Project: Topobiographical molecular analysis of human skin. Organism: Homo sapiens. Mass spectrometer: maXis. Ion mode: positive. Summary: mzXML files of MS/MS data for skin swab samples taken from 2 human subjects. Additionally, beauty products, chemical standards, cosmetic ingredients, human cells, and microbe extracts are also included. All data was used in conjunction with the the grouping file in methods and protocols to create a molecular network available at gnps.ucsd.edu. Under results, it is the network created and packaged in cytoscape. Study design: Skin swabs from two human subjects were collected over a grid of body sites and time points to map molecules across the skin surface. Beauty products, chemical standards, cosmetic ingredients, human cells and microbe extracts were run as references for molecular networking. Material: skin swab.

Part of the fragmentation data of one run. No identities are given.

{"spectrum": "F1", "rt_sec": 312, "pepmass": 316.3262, "mz_values": [105.0317,106.0863,109.0999,141.1207,147.1207,149.0597,159.1190,194.0831,196.1771,207.1818,228.0639,229.1611,257.1886,259.0891,293.1296,299.0657,300.2938,316.3216], "intensity_values": [94,56,44,39,39,187,42,36,39,34,44,34,34,34,37,36,39,999]}

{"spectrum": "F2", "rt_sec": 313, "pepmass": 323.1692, "mz_values": [107.0487,129.0683,133.0668,135.0799,147.0839,151.0742,157.0648,157.1041,165.0952,176.0836,177.0884,185.0949,199.0671,204.1227,205.1181,287.1628,306.1957,321.1131], "intensity_values": [562,222,385,251,244,481,473,185,185,999,244,281,207,185,185,185,207,185]}

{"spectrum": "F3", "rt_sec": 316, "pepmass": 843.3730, "mz_values": [107.0907,119.0869,135.0838,155.0746,173.0777,273.0685,273.1671,370.0274,381.9002,415.2102,427.2709,467.1607,529.0103,552.0043,627.2607,640.7236,689.3090,843.3615], "intensity_values": [52,47,47,45,45,52,52,49,59,52,47,78,49,49,66,57,59,999]}

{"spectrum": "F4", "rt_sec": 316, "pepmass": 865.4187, "mz_values": [109.0645,111.0428,127.0714,155.0700,156.0711,173.0808,199.0950,200.0977,217.1092,218.1077,247.0914,384.9641,389.1772,433.2070,452.1868,453.1694,821.3961,865.4060], "intensity_values": [22,109,26,465,24,92,24,22,89,23,25,24,23,38,28,23,41,999]}

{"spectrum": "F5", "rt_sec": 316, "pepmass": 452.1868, "mz_values": [91.0589,145.0141,155.0700,156.0725,251.0810,252.0804,255.0504,272.1594,273.0664,291.0774,322.1224,339.1139,361.1198,444.2063,446.9936,447.4645,450.2487,452.1822], "intensity_values": [38,83,154,58,248,58,57,41,102,75,42,44,88,39,39,39,44,999]}

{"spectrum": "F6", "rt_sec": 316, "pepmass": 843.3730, "mz_values": [129.0909,141.1113,175.1134,179.0725,234.0779,311.0690,331.2432,345.1137,373.2356,375.1932,395.0112,452.1801,463.2631,476.0724,627.2632,839.1166,839.4418,843.3635], "intensity_values": [90,80,73,76,80,69,69,83,76,69,80,104,80,76,76,83,76,999]}

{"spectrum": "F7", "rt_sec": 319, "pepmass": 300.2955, "mz_values": [97.9951,131.0726,163.0705,183.1730,187.0410,212.2073,229.1370,240.2533,247.2526,252.2619,257.2506,264.2864,265.2495,267.1610,281.2272,282.2778,283.2791,284.2813], "intensity_values": [63,74,94,57,72,77,60,77,80,132,63,60,123,60,69,999,149,92]}

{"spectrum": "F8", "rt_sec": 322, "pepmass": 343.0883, "mz_values": [105.0340,106.0388,149.0595,150.0651,150.9851,151.0580,163.0760,176.9958,193.0928,195.0076,207.1388,214.9832,265.0141,267.0153,269.0164,283.0262,285.0300,343.0840], "intensity_values": [999,186,668,82,82,82,359,85,85,95,76,104,312,139,82,337,167,652]}

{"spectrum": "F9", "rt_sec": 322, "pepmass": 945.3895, "mz_values": [149.0599,160.9885,197.0161,267.0576,285.0610,323.1576,337.1041,345.0635,371.0818,389.0882,509.2358,631.2595,632.2634,633.2635,635.2611,649.2712,650.2795,651.2465], "intensity_values": [122,74,43,80,111,72,64,51,123,77,52,999,308,136,54,250,78,54]}

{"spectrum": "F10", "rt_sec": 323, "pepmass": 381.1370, "mz_values": [121.0978,125.0968,141.0876,149.0602,149.1314,165.0925,174.8372,198.1003,205.1549,223.1671,235.2045,244.2138,247.1712,249.1882,250.0772,343.2656,344.2385,379.2416], "intensity_values": [345,345,381,708,363,436,472,454,363,454,345,436,363,345,363,381,363,999]}

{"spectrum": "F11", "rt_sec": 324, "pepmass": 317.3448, "mz_values": [105.0334,106.0373,106.0891,141.9556,149.0604,150.0625,298.3200,315.1863], "intensity_values": [196,61,31,35,999,126,35,33]}

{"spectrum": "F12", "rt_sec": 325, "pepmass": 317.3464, "mz_values": [105.0335,106.0380,127.0770,141.1632,149.0599,150.0635,151.0677,179.1591,215.0503,273.2460,279.2268,281.2419,300.2627,301.1821,301.2212], "intensity_values": [128,48,30,63,999,166,53,34,32,33,49,46,30,32,49]}

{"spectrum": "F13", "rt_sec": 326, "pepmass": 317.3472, "mz_values": [105.0346,106.0378,107.0866,109.1019,111.0794,111.1176,119.9040,123.1162,147.1182,149.0594,150.0621,159.9677,165.1273,221.1957,245.2294,263.2374,271.1696,281.2479], "intensity_values": [384,82,112,109,99,92,85,119,136,999,262,85,133,112,183,255,92,275]}

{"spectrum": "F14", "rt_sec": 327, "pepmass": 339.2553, "mz_values": [92.0557,97.9695,105.0696,131.9732,139.0734,162.0565,176.9757,189.0229,192.0058,210.0580,214.0688,265.1273,275.1143,299.0443,316.9204,337.1039,337.1510,337.2350], "intensity_values": [45,56,45,52,43,41,43,52,41,41,52,88,41,51,47,999,56,56]}

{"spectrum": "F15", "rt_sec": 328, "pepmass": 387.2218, "mz_values": [107.0486,135.0804,145.0996,147.0811,157.0816,173.0961,174.0984,191.1069,192.1086,237.1483,238.1509,239.1544,253.1173,254.2530,282.2744,369.2138,385.2498,385.3425], "intensity_values": [59,119,53,73,48,100,64,999,212,449,109,59,53,96,68,62,55,62]}

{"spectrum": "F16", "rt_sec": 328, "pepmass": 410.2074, "mz_values": [120.0805,121.1045,133.1062,143.0878,151.0166,225.0803,285.1347,314.2540,323.1574,323.1982,324.1640,342.2646,347.1554,358.7865,378.2764,393.2657,402.2992,408.2055], "intensity_values": [476,571,476,666,500,476,571,571,476,476,999,500,523,594,452,500,547,952]}

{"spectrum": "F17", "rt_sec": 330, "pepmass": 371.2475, "mz_values": [98.1034,109.1041,125.0939,127.1112,133.1017,171.1010,189.1100,212.1158,220.0825,224.1031,227.1249,251.2042,268.2656,276.2285,311.1252,337.2416,369.2708,371.2424], "intensity_values": [62,62,62,216,65,148,182,57,57,60,114,68,133,62,75,83,81,999]}

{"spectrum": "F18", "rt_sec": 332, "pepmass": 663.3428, "mz_values": [126.0549,126.0973,131.0044,171.0996,272.1561,285.1247,325.2173,349.2018,398.2206,417.3595,435.2644,476.0464,533.2581,624.3449,627.3777,646.4285,661.4020,663.3370], "intensity_values": [63,63,63,63,66,66,106,94,74,60,72,60,69,63,66,72,123,999]}

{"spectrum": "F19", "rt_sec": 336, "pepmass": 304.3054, "mz_values": [117.0692,165.1258,230.0227,261.2216,275.1588,284.2961,285.2964], "intensity_values": [923,845,961,884,923,999,730]}

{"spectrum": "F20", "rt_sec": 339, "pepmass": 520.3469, "mz_values": [98.9836,103.9742,104.1068,124.9995,126.0058,129.0728,152.0788,163.0742,166.0622,167.9506,184.0719,186.0798,489.4874,498.4999,502.3247,508.0014,517.3237,520.3392], "intensity_values": [45,27,138,114,27,29,26,58,30,27,179,26,27,51,51,39,31,999]}

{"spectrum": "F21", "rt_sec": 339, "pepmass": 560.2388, "mz_values": [100.0507,111.0481,155.0698,173.0839,316.1601,317.1118,361.1151,398.2184,430.1776,444.1819,452.6905,471.1499,477.2297,489.1488,538.2372,549.7776,550.2716,558.2815], "intensity_values": [466,466,633,549,416,433,999,416,633,466,449,583,516,599,416,533,649,666]}

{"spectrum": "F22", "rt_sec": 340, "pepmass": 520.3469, "mz_values": [100.0845,101.9388,104.1078,107.0702,109.0625,157.1230,173.0805,184.0735,247.1839,252.1441,351.1268,380.1814,420.6601,427.1826,460.2428,480.4770,502.3321,517.3902], "intensity_values": [220,247,999,202,238,220,238,687,302,229,211,211,247,220,220,266,422,229]}

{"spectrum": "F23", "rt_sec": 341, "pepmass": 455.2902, "mz_values": [103.0579,126.0951,143.1087,145.0135,147.0822,167.1066,191.0677,266.1125,290.2538,297.1430,298.1239,310.1791,395.2999,419.2790,436.3187,437.2993,449.2370,455.2852], "intensity_values": [63,50,53,60,50,50,58,238,55,60,55,55,55,53,60,53,55,999]}

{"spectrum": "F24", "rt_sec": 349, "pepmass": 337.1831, "mz_values": [109.1041,110.0635,112.0476,128.0636,143.0831,219.1457,221.1191,252.9973,285.2323,295.2444,319.0783,335.2122,337.1805], "intensity_values": [275,275,304,275,333,376,304,333,290,347,203,434,999]}

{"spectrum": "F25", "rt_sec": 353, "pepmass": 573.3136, "mz_values": [97.0606,98.9829,107.0785,146.0929,209.1497,211.1297,227.1372,241.2467,279.1938,296.1945,307.9353,313.2729,351.2535,380.2125,430.2602,437.1372,537.3422,555.3098], "intensity_values": [88,175,88,96,103,84,92,96,84,84,84,999,88,84,88,88,107,88]}

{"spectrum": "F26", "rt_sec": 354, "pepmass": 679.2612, "mz_values": [150.0604,183.1193,206.1187,242.2173,283.1475,335.1885,336.1972,337.1069,337.1734,338.1083,339.1198,365.1357,366.1380,377.1908,640.2513,662.4493,670.3634,677.0305], "intensity_values": [78,82,82,86,90,94,94,999,105,453,86,523,191,98,82,86,98,82]}

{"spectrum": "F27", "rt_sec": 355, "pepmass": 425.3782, "mz_values": [97.1018,97.9657,105.0341,112.0813,118.0955,133.0903,147.0461,160.1380,189.1681,265.2475,292.1232,322.2449,322.3094,323.3139,337.3284,359.4047,365.1306,425.3722], "intensity_values": [42,40,38,45,51,38,43,42,38,47,43,42,999,366,43,47,71,152]}

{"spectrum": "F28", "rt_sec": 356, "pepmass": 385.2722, "mz_values": [104.0046,138.0900,155.0897,165.1284,188.1276,195.0289,196.0948,197.1002,199.0952,267.1970,290.6977,300.1493,339.1492,343.2028,345.1249,349.2146,383.3049,385.2665], "intensity_values": [74,288,63,60,54,63,490,88,65,63,60,54,60,54,65,57,65,999]}

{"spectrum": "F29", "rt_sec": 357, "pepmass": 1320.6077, "mz_values": [155.0708,217.1048,261.1317,325.1347,355.1549,430.1650,433.2008,434.2077,667.3243,738.1948,1315.5995,1315.6489,1316.6396,1317.1733,1317.6426,1318.2848,1318.8768,1320.5928], "intensity_values": [31,55,31,43,60,31,47,37,29,36,56,33,81,29,57,36,29,999]}

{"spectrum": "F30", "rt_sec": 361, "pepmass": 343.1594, "mz_values": [105.0343,163.0757,164.0789], "intensity_values": [320,999,172]}

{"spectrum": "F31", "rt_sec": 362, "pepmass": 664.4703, "mz_values": [106.0379,117.0939,121.0673,127.0793,135.1135,163.0756,277.2173,303.2329,321.1464,321.2362,340.1860,365.1359,366.1455,381.2597,498.1339,647.4341,648.4399,664.4650], "intensity_values": [77,77,84,77,77,124,114,77,77,101,77,454,151,77,182,158,77,999]}

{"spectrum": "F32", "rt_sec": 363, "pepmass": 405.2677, "mz_values": [105.0365,111.0397,122.0317,129.0592,153.0119,163.0732,164.0794,181.0536,183.1004,195.1316,229.0889,259.1596,299.1099,365.1332,366.1393], "intensity_values": [175,216,196,196,237,412,165,206,206,206,206,299,216,999,154]}

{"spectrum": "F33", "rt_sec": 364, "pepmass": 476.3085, "mz_values": [95.0486,107.0479,115.0729,135.0780,173.0970,191.1071,192.1120,193.1134,207.1418,235.1337,237.1877,253.1433,309.2070,310.2106,323.1623,324.1649,459.2737], "intensity_values": [31,43,34,146,83,999,152,65,33,79,32,78,249,70,70,50,37]}

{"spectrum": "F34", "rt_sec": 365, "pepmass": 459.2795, "mz_values": [105.0339,135.0815,163.0788,173.0973,191.1067,192.1111,235.1350,247.1694,253.1465,266.0185,297.9929,309.0910,309.2095,310.0390,323.1656,443.3400,457.2903,457.3272], "intensity_values": [78,88,168,145,999,195,90,51,95,59,76,72,92,84,55,55,116,57]}

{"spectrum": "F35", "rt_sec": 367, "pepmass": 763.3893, "mz_values": [146.9833,321.1443,365.1363,366.1359,421.2325,422.2370,423.2355], "intensity_values": [45,53,125,34,999,232,56]}

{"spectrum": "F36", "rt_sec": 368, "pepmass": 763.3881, "mz_values": [146.9821,221.0534,321.1440,365.1334,366.1384,421.2324,422.2354,423.2366,435.0694], "intensity_values": [85,116,76,201,43,999,235,60,30]}

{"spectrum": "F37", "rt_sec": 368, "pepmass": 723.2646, "mz_values": [98.9896,137.1040,149.0199,163.0732,177.1159,184.0778,207.1190,230.1525,281.0439,291.1996,365.1331,381.1109,382.1113,383.1098,385.2415,421.2394,707.3827,707.4620], "intensity_values": [65,61,65,47,44,47,61,65,49,49,147,999,247,65,47,49,49,49]}

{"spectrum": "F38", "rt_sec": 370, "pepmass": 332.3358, "mz_values": [91.0665,105.0331,106.0359,149.0599,149.1315,163.9858,165.0543,201.1342,208.1388,240.2657,267.2294,295.2405,305.1713,332.3324], "intensity_values": [66,81,69,287,72,57,60,63,63,54,78,96,57,999]}

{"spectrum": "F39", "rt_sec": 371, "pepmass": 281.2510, "mz_values": [115.0580,121.0998,123.1169,126.1353,131.0840,135.1185,137.0944,151.1109,153.1373,180.1425,189.1648,193.1577,205.2120,219.2110,245.2269,263.2361,264.2441,279.2169], "intensity_values": [380,333,365,412,365,380,349,507,460,349,523,856,380,650,999,936,460,349]}

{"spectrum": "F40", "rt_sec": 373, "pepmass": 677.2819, "mz_values": [105.0717,109.0687,133.1030,142.1144,166.0903,167.0526,226.2121,310.1719,335.1225,337.1053,351.1824,365.1364,366.1404,421.1860,469.2645,570.3055,636.8196,655.4113], "intensity_values": [70,65,65,68,76,76,68,68,101,222,70,999,225,65,79,65,65,65]}

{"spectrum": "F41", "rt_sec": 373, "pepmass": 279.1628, "mz_values": [93.0313,99.0785,121.0295,148.1425,149.0235,149.0586,150.0234,161.1315,167.0294,179.1431,186.1529,189.9589,195.1453,219.2102,241.1971,245.2234,263.2329,277.2204], "intensity_values": [49,44,181,55,999,44,130,49,51,42,44,42,44,55,49,49,44,51]}

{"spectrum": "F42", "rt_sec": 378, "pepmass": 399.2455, "mz_values": [127.1488,133.0875,143.0188,144.0836,151.0968,152.0968,159.0989,169.0086,169.1932,257.2469,258.2641,263.0789,263.1208,263.2466,297.3004,319.2833,320.2834,360.1773], "intensity_values": [59,120,52,54,702,54,52,52,61,101,54,56,54,54,61,999,410,64]}

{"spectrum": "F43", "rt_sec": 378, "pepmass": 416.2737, "mz_values": [113.1361,133.0851,151.0975,152.0999,167.1451,211.1352,239.0959,257.2538,273.1606,315.0544,319.2394,319.2856,320.2884,321.2942,323.1816,336.3214,393.7476,413.2436], "intensity_values": [44,147,342,77,40,46,48,44,42,44,48,999,300,60,48,44,44,72]}

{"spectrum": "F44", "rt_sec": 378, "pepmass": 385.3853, "mz_values": [95.0497,155.1069,157.1364,174.1518,188.1283,189.1077,191.1029,203.1763,245.2091,324.3261,324.9088,325.3300,326.3259,383.2041,383.3276], "intensity_values": [66,63,57,60,81,63,42,51,57,999,60,197,39,262,63]}

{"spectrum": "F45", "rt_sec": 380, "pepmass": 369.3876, "mz_values": [91.0554,109.0957,166.1365,267.1220,268.9758,275.2017,277.2172,324.3260,325.3298,327.1967,345.2126,349.2626,367.1191,369.3838], "intensity_values": [20,28,30,28,21,21,30,114,24,32,20,32,23,999]}

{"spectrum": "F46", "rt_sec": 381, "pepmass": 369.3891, "mz_values": [141.1090,145.1284,185.1129,192.1520,227.1325,263.0804,295.1961,298.2200,324.3223,325.2065,325.3269,334.1540,335.2173,336.2737,345.2080,351.2050,367.2219,369.3853], "intensity_values": [37,40,31,33,31,31,31,30,101,30,25,40,33,34,48,37,45,999]}

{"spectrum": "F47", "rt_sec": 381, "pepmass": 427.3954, "mz_values": [96.0895,105.0677,143.0712,161.0812,167.0860,178.1267,208.8191,213.1660,239.1503,240.1517,293.1808,324.3253,325.3286,326.3294,363.1872,407.3489,408.3311,408.3534], "intensity_values": [57,69,60,66,66,63,93,81,81,66,63,999,300,66,60,114,81,174]}

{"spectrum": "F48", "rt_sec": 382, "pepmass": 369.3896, "mz_values": [105.0738,106.0870,137.1296,166.0622,192.7808,202.1363,223.1308,254.0798,268.2615,280.1312,280.2310,324.3280,325.3274,327.0088,328.1206,353.1674,367.2411,369.3843], "intensity_values": [25,26,31,29,33,28,29,26,28,25,26,188,46,30,25,30,28,999]}

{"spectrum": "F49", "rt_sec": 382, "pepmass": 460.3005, "mz_values": [102.0552,124.0850,131.9573,133.0892,151.9366,158.9585,170.1581,195.1252,224.9431,261.1220,339.2112,363.1764,363.3113,364.3140,369.1613,380.3403,425.2885,440.3644], "intensity_values": [65,62,67,65,70,70,62,70,108,78,67,73,999,145,86,145,62,78]}

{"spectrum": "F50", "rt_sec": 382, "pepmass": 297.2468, "mz_values": [95.0837,109.1002,123.1146,137.1323,141.1280,167.1086,169.1599,170.1607,183.1376,184.1422,185.1426,205.1635,225.0296,251.2362,252.2381,257.2464,277.2224,279.2309], "intensity_values": [84,294,154,84,158,77,203,112,999,196,77,88,84,522,196,116,88,189]}

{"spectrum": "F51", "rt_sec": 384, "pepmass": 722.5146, "mz_values": [131.0894,177.0921,283.1306,319.2199,351.2123,375.1969,379.2785,380.1488,386.1862,427.2752,512.3391,556.6479,566.4567,641.3372,705.4703,706.4564,718.7913,722.5042], "intensity_values": [100,85,89,100,89,139,78,89,82,85,78,82,85,82,192,92,92,999]}

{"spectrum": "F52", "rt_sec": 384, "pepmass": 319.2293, "mz_values": [99.0826,111.0813,145.0805,157.1281,188.8973,205.7849,229.1759,247.2415,248.2415,285.2362,302.1261,317.1578,319.2257], "intensity_values": [96,55,70,81,70,78,74,126,81,85,92,74,999]}

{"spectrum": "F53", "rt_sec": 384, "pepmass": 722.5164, "mz_values": [107.0496,121.0643,133.0883,177.1149,211.1325,221.1377,247.2074,333.2472,339.1527,339.1857,341.2245,383.2266,531.2583,692.3717,705.4794,707.4489,719.3940,720.3702], "intensity_values": [291,278,278,278,278,367,341,266,266,266,278,303,266,278,999,316,266,316]}

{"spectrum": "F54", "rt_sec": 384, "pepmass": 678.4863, "mz_values": [118.0759,119.0805,155.0624,159.1113,177.1110,188.1603,245.1937,296.1533,363.1985,363.2629,365.1361,367.1459,523.3011,532.2532,648.8824,661.4465,662.4556,678.4780], "intensity_values": [118,77,65,68,118,65,77,85,68,71,262,91,82,71,80,203,189,999]}

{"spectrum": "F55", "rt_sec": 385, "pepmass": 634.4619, "mz_values": [121.0659,133.0871,135.0862,206.1101,221.1356,265.1674,279.1704,301.1248,319.2201,323.2555,335.2558,337.1061,338.2343,339.1725,371.2295,577.4307,617.4241,618.4337], "intensity_values": [193,164,121,135,135,203,121,135,222,169,203,135,121,159,121,121,999,179]}

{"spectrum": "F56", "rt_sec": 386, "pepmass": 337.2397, "mz_values": [131.0841,142.9364,151.0972,193.0846,241.1108,266.8395,275.1985,335.2173,337.2349], "intensity_values": [512,564,820,538,564,564,538,564,999]}

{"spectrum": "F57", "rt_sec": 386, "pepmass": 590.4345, "mz_values": [145.0853,149.0950,177.1137,211.0631,221.1360,247.2140,255.1647,273.1606,279.1405,291.2309,298.7386,311.1882,335.2628,447.2603,526.8909,529.3806,573.4030,574.4015], "intensity_values": [139,194,266,139,178,172,150,161,166,155,144,150,139,322,150,139,999,433]}

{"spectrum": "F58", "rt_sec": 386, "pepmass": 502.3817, "mz_values": [107.0492,166.0929,209.1208,239.1458,271.1495,291.2289,301.1247,337.2185,359.2078,407.3361,407.3840,408.3389,409.3481,424.3599,472.2928,485.3475,486.3485,487.3528], "intensity_values": [93,119,157,302,116,183,97,89,626,999,101,343,112,362,101,805,365,149]}

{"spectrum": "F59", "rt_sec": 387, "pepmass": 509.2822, "mz_values": [97.0977,103.0538,109.1061,177.1106,179.1112,314.7899,321.2496,335.1989,412.6693,422.2297,429.3181,430.3240,431.3281,484.8183,485.8102,495.3929,507.3286,509.2773], "intensity_values": [34,31,34,37,32,32,32,38,35,37,999,161,49,40,45,34,409,49]}

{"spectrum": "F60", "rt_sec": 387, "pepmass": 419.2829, "mz_values": [101.0594,135.0399,141.1160,163.0778,204.0914,250.9805,287.9111,311.2724,318.1818,330.1621,341.1950,373.2317,385.1164,391.2505,400.2919,416.2392,417.2132,419.2772], "intensity_values": [48,48,48,125,64,48,46,51,57,44,48,51,44,46,44,46,57,999]}

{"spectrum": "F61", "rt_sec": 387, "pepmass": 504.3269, "mz_values": [133.0853,177.1123,221.1357,239.1478,257.2456,291.2301,335.2528,359.2074,360.2054,407.3358,408.3364,409.3396,424.3625,425.3685,441.3238,485.3459,486.3510,502.3668], "intensity_values": [133,120,61,84,66,104,64,212,116,999,339,59,352,136,67,515,203,144]}

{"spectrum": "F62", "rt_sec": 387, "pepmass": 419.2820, "mz_values": [105.0319,141.1183,163.0739,178.1122,239.1605,243.1246,271.1959,280.0546,314.2187,335.2426,349.1846,366.2054,377.3180,381.2790,419.2768], "intensity_values": [37,44,165,42,46,42,42,50,39,39,46,40,37,39,999]}

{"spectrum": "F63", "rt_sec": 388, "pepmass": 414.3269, "mz_values": [93.0665,119.0826,121.0664,133.0892,163.0732,165.0922,166.0954,177.1128,181.1953,209.1164,271.1552,272.1567,291.2313,333.2979,337.0944,379.2763,397.2925,398.2954], "intensity_values": [96,100,92,216,129,383,108,133,100,92,999,275,137,108,92,92,208,96]}

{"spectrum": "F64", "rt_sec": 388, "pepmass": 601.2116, "mz_values": [105.0354,138.1021,161.0937,166.0903,171.1060,173.1274,193.0845,209.1122,213.2175,229.1280,266.1675,317.2143,342.8017,365.1437,435.2186,594.4470,599.3588,599.4015], "intensity_values": [773,677,709,838,870,677,838,741,709,741,741,677,709,838,709,709,999,709]}

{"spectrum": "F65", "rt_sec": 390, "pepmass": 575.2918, "mz_values": [106.0459,133.9791,142.9388,149.0603,163.0755,195.0618,243.1196,309.1202,363.2512,383.2454,411.3048,455.3349,471.3280,494.3024,495.3132,496.4222,497.4178,575.2834], "intensity_values": [17,14,35,35,19,18,19,19,19,25,20,36,34,47,24,41,16,999]}

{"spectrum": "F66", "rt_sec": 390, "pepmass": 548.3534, "mz_values": [247.0991,257.2506,280.1113,289.1703,346.2997,403.2345,451.3620,452.3639,453.3658,468.3897,469.3904,470.3920,473.3412,511.3147,513.3425,530.3716,546.3494,546.4011], "intensity_values": [68,57,89,89,57,66,917,275,116,999,327,84,125,70,70,59,84,61]}

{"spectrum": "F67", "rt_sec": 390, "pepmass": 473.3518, "mz_values": [117.0712,133.0843,161.0052,161.9551,191.1759,199.1228,210.1136,213.1562,221.1349,254.1467,311.6614,313.1936,319.2248,323.2309,340.2184,471.2968,471.3411,473.3470], "intensity_values": [52,72,52,52,47,56,56,50,86,47,52,50,52,61,56,70,61,999]}

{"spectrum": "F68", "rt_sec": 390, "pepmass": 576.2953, "mz_values": [142.9393,149.0602,163.0735,195.0610,221.0745,239.0889,265.0978,275.1960,280.1124,298.1199,407.2804,427.2977,455.3334,456.3375,471.3287,494.3066,495.3365,496.4188], "intensity_values": [507,281,312,375,312,741,429,273,390,297,515,304,999,437,562,390,390,304]}

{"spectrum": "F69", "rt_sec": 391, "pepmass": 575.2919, "mz_values": [105.0349,142.9381,149.0590,163.0755,210.0329,239.0818,243.1194,265.1512,275.1953,280.1102,348.1818,451.2988,455.3316,456.3344,471.3285,491.3352,495.3260,496.4185], "intensity_values": [238,463,284,278,232,337,251,437,251,245,238,238,999,258,562,265,370,390]}

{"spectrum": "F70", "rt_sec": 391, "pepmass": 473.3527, "mz_values": [97.0996,113.0958,116.0302,133.1084,135.1091,177.1147,188.1021,199.1445,200.1313,221.1380,222.1368,243.1528,265.1550,271.2643,279.2065,315.1741,373.7110,376.1714], "intensity_values": [293,280,426,320,306,453,999,399,346,333,306,293,399,320,346,333,346,293]}

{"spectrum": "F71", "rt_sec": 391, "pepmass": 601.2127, "mz_values": [105.0344,161.0935,196.0238,228.2052,232.1258,233.0777,265.1789,365.1343,381.0989,415.2566,473.3470,517.3698,518.3718,519.3743,543.3082,598.4374,599.3608,601.2043], "intensity_values": [36,30,27,26,26,49,28,48,39,27,53,132,258,44,26,25,41,999]}

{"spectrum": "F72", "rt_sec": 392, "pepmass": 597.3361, "mz_values": [105.0339,149.0590,150.0643,163.0741,193.0867,221.1169,341.1024,517.3711,518.3730,519.3709], "intensity_values": [53,128,37,188,47,70,42,999,356,57]}

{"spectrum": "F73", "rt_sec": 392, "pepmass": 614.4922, "mz_values": [133.0850,177.1127,207.0443,221.1399,233.0685,270.1752,271.2219,331.2135,345.0580,414.2821,415.2525,499.3581,533.3464,539.3627,597.4576,598.4534,599.4728,614.4852], "intensity_values": [212,161,126,202,278,126,121,141,121,131,156,146,404,161,999,580,146,928]}

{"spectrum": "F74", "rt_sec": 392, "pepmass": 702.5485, "mz_values": [113.1318,163.0771,213.0983,216.9290,270.2438,298.7281,343.2361,377.2521,500.3628,596.9214,619.3027,620.3160,685.5236,686.5135,687.5090,698.8206,700.2561,700.5161], "intensity_values": [343,418,388,358,373,358,358,358,343,432,432,582,999,567,388,343,343,432]}
